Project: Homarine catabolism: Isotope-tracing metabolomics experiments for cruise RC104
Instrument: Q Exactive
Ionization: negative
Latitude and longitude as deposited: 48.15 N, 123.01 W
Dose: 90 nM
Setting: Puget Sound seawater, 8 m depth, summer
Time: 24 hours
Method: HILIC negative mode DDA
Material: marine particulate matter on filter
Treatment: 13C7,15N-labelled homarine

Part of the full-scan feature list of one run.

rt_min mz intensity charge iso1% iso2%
0.06 61.115 5.5e4 - - -
0.08 114.901 5.2e4 - - -
0.08 143.915 3.7e4 - - -
0.10 96.934 5.1e4 - - -
0.10 132.867 3.2e4 - - -
0.10 61.014 1.7e4 - - -
0.12 98.933 2.8e4 - - -
0.12 116.898 1.5e4 - - -
0.17 108.038 1.6e4 - - -
0.19 61.017 3.0e4 - - -
0.26 212.132 3.4e4 - - -
0.28 124.000 1.5e4 - - -
0.30 61.115 8.8e4 - - -
0.30 172.957 1.5e4 - - -
0.30 129.055 1.4e4 - - -
0.32 312.011 2.0e4 - - -
0.39 125.898 1.4e4 - - -
0.43 182.931 2.3e4 - - -
0.43 135.055 1.7e4 - - -
0.45 141.000 9.3e4 1 9 -
0.45 96.055 4.3e4 - - -
0.45 119.024 2.2e4 - - -
0.45 146.035 2.1e4 - - -
0.45 337.330 1.6e4 - - -
0.49 61.036 4.8e4 - - -
0.49 61.017 4.5e4 - - -
0.49 211.786 1.4e4 - - -
0.51 90.970 4.5e4 - - -
0.51 161.082 2.3e4 - - -
0.51 225.089 2.2e4 - - -
0.51 158.046 1.6e4 - - -
0.51 133.059 1.5e4 - - -
0.51 140.045 1.4e4 - - -
0.54 310.878 4.4e4 - - -
0.54 160.948 2.0e4 - - -
0.56 61.115 1.1e5 - - -
0.56 211.279 6.1e4 - - -
0.56 212.018 5.4e4 - - -
0.56 312.011 2.6e4 - - -
0.56 172.062 2.3e4 - - -
0.58 65.013 1.0e5 - - -
0.58 131.035 5.7e4 - - -
0.58 186.078 4.1e4 - - -
0.58 66.008 3.9e4 - - -
0.58 144.056 2.8e4 - - -
0.58 74.024 1.9e4 - - -
0.58 135.030 1.6e4 - - -
0.58 95.984 1.6e4 - - -
0.58 174.078 1.5e4 - - -
0.58 104.024 1.5e4 - - -
0.60 111.055 8.8e4 - - -
0.60 68.013 7.9e4 - - -
0.60 138.066 6.8e4 - - -
0.60 65.997 6.7e4 - - -
0.60 163.062 6.4e4 - - -
0.60 147.067 6.1e4 - - -
0.60 159.067 5.0e4 - - -
0.60 114.019 4.9e4 - - -
0.60 212.132 4.8e4 - - -
0.60 97.039 4.8e4 - - -
0.60 125.035 4.0e4 - - -
0.60 134.071 3.8e4 - - -
0.60 96.008 3.8e4 - - -
0.60 173.082 2.8e4 - - -
0.60 90.008 2.2e4 - - -
0.60 173.046 2.0e4 - - -
0.60 84.044 2.0e4 - - -
0.63 212.025 2.2e4 - - -
0.65 131.035 7.2e4 - - -
0.65 171.067 5.6e4 - - -
0.65 175.062 3.9e4 - - -
0.65 198.078 3.1e4 - - -
0.65 116.024 2.2e4 - - -
0.65 119.060 1.8e4 - - -
0.65 133.040 1.8e4 - - -
0.65 107.037 1.7e4 - - -
0.65 200.093 1.4e4 - - -
0.68 146.071 3.5e4 - - -
0.68 165.077 2.0e4 - - -
0.69 400.868 4.3e4 - - -
0.71 101.034 1.7e4 - - -
0.71 108.038 1.5e4 - - -
0.74 110.035 5.6e4 - - -
0.74 121.040 2.7e4 - - -
0.74 216.077 1.4e4 - - -
0.76 350.870 3.3e4 - - -
0.76 76.987 2.4e4 - - -
0.76 440.860 1.7e4 - - -
0.76 129.055 1.6e4 - - -
0.78 166.957 6.7e4 - - -
0.78 177.077 3.0e4 - - -
0.78 139.050 1.8e4 - - -
0.78 211.067 1.7e4 - - -
0.81 244.905 5.1e4 - - -
0.81 416.842 2.2e4 - - -
0.81 222.914 2.1e4 - - -
0.81 268.924 2.0e4 - - -
0.83 141.000 8.3e4 - - -
0.83 61.115 6.7e4 - - -
0.83 212.026 2.2e4 - - -
0.83 124.000 2.2e4 - - -
0.85 204.913 6.3e4 - - -
0.85 145.970 1.7e4 - - -
0.87 61.017 4.4e4 - - -
0.87 61.004 1.4e4 - - -
0.87 212.237 1.4e4 - - -
0.89 66.009 2.8e4 - - -
0.89 138.066 2.8e4 - - -
0.89 61.026 1.7e4 - - -
0.91 121.028 2.7e4 - - -
0.91 61.002 1.8e4 - - -
0.91 377.982 1.6e4 - - -
0.96 116.958 2.2e4 - - -
0.96 135.035 1.7e4 - - -
0.98 144.056 2.6e4 - - -
0.98 94.029 1.6e4 - - -
0.98 156.056 1.4e4 - - -
1.00 144.974 6.6e4 - - -
1.03 211.279 5.1e4 - - -
1.07 294.903 9.3e4 - - -
1.07 61.036 3.9e4 - - -
1.07 248.973 1.8e4 - - -
1.09 334.896 5.3e4 - - -
1.11 96.987 1.4e4 - - -
1.14 178.933 1.8e4 - - -
1.16 80.010 7.9e4 - - -
1.16 236.124 1.4e4 - - -
1.18 90.932 1.6e4 - - -
1.18 590.446 1.5e4 - - -
1.21 117.055 1.4e4 - - -
1.23 165.040 2.3e4 - - -
1.25 61.017 2.5e4 - - -
1.25 107.933 2.3e4 - - -
1.27 61.115 8.9e4 - - -
1.27 211.280 4.9e4 - - -
1.27 239.059 1.5e4 - - -
1.27 211.786 1.4e4 - - -
1.29 150.066 5.3e4 - - -
1.29 110.035 4.1e4 - - -
1.31 265.148 4.0e4 - - -
1.31 426.968 3.9e4 - - -
1.31 429.073 3.8e4 - - -
1.31 415.057 1.7e4 - - -
1.34 318.980 3.2e4 - - -
1.34 503.253 2.2e4 - - -
1.34 121.040 1.8e4 - - -
1.34 268.983 1.5e4 - - -
1.36 365.060 7.1e4 - - -
1.36 445.211 3.7e4 - - -
1.36 312.973 1.7e4 - - -
1.36 61.026 1.5e4 - - -
1.38 351.045 1.1e5 - - -
1.38 362.970 4.3e4 - - -
1.38 61.017 3.1e4 - - -
1.38 274.189 2.6e4 - - -
1.41 379.076 2.8e4 - - -
1.41 329.079 1.4e4 - - -
1.43 315.064 6.3e4 - - -
1.43 287.032 5.5e4 - - -
1.43 105.935 4.4e4 - - -
1.43 110.035 4.4e4 - - -
1.43 253.217 3.9e4 - - -
1.43 76.987 3.0e4 - - -
1.43 111.019 2.3e4 - - -
1.43 344.231 1.9e4 - - -
1.43 135.067 1.4e4 - - -
1.45 273.186 1.0e5 - - -
1.45 237.035 8.7e4 - - -
1.45 251.201 8.0e4 1 15 -
1.45 287.165 7.9e4 - - -
1.45 275.202 7.1e4 1 16 -
1.45 299.202 3.4e4 - - -
1.45 61.998 2.9e4 - - -
1.45 251.051 2.5e4 - - -
1.45 223.170 1.9e4 - - -
1.45 443.089 1.8e4 - - -
1.45 295.228 1.7e4 - - -
1.45 308.006 1.4e4 - - -
1.48 120.056 9.0e4 - - -
1.48 221.154 8.4e4 - - -
1.48 215.993 7.4e4 - - -
1.48 171.067 5.2e4 - - -
1.48 124.050 3.7e4 - - -
1.48 159.067 3.0e4 - - -
1.48 114.018 2.9e4 - - -
1.48 186.078 2.9e4 - - -
1.48 219.139 2.6e4 - - -
1.48 149.046 2.1e4 - - -
1.48 173.083 1.9e4 - - -
1.48 135.055 1.8e4 - - -
1.48 239.201 1.7e4 - - -
1.48 355.189 1.7e4 - - -
1.48 265.157 1.7e4 - - -
1.48 116.024 1.6e4 - - -
1.48 133.059 1.4e4 - - -
1.48 303.196 1.4e4 - - -
1.48 133.040 1.4e4 - - -
1.50 293.212 1.2e5 1 26 -
1.50 145.051 8.8e4 - - -
1.50 357.207 6.1e4 1 32 -
